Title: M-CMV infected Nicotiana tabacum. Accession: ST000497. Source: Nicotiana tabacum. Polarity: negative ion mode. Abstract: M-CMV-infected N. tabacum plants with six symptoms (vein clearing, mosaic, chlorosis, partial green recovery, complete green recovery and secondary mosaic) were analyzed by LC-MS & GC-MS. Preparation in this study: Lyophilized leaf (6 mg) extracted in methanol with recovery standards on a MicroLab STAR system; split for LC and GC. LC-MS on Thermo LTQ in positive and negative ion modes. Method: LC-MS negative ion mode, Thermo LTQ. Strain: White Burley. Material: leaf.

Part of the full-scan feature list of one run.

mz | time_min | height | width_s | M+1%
255.2 | 3.04 | 2.1e4 | 2 | -
215.1 | 3.05 | 7.6e3 | 2 | 15
188.9 | 3.06 | 3.4e4 | 2 | 16
190.9 | 3.06 | 2.4e4 | 2 | 10
403.3 | 3.07 | 9.4e3 | 2 | 28
686.3 | 3.09 | 2.0e4 | 2 | 35
385.2 | 3.09 | 8.8e3 | 2 | 22
387.2 | 3.14 | 8.8e3 | 2 | 27
430.9 | 3.14 | 6.4e3 | 2 | 31
225.1 | 3.15 | 8.3e3 | 2 | -
242.1 | 3.18 | 4.9e5 | 2 | 15
244.0 | 3.18 | 4.4e5 | 2 | 10
486.9 | 3.18 | 4.5e4 | 3 | 30
484.8 | 3.18 | 2.6e4 | 2 | -
488.8 | 3.18 | 2.1e4 | 2 | 22
509.1 | 3.18 | 8.1e3 | 2 | 22
92.3 | 3.18 | 1.3e4 | 22 | -
226.0 | 3.20 | 6.1e3 | 2 | -
839.4 | 3.21 | 8.3e3 | 2 | 52
229.2 | 3.23 | 4.8e4 | 2 | 14
698.3 | 3.25 | 3.3e4 | 2 | 38
535.3 | 3.25 | 3.1e4 | 3 | 27
417.3 | 3.32 | 1.5e4 | 2 | 24
803.0 | 3.34 | 7.9e3 | 3 | 40
159.1 | 3.35 | 8.1e3 | 3 | -
821.3 | 3.37 | 1.2e4 | 2 | 48
417.3 | 3.38 | 4.7e4 | 2 | 22
208.1 | 3.38 | 9.9e3 | 2 | 23
449.3 | 3.46 | 2.2e4 | 2 | 20
837.3 | 3.46 | 6.5e3 | 2 | 42
454.7 | 3.47 | 1.4e4 | 1 | -
411.1 | 3.47 | 6.7e3 | 2 | 22
171.1 | 3.50 | 1.2e4 | 3 | -
92.3 | 3.53 | 1.1e4 | 20 | -
299.2 | 3.55 | 1.9e4 | 2 | 15
169.0 | 3.59 | 2.5e4 | 2 | 13
431.3 | 3.60 | 3.3e4 | 2 | 25
835.4 | 3.62 | 6.4e3 | 2 | 56
431.3 | 3.66 | 8.0e4 | 2 | 26
215.2 | 3.66 | 1.4e4 | 2 | 7
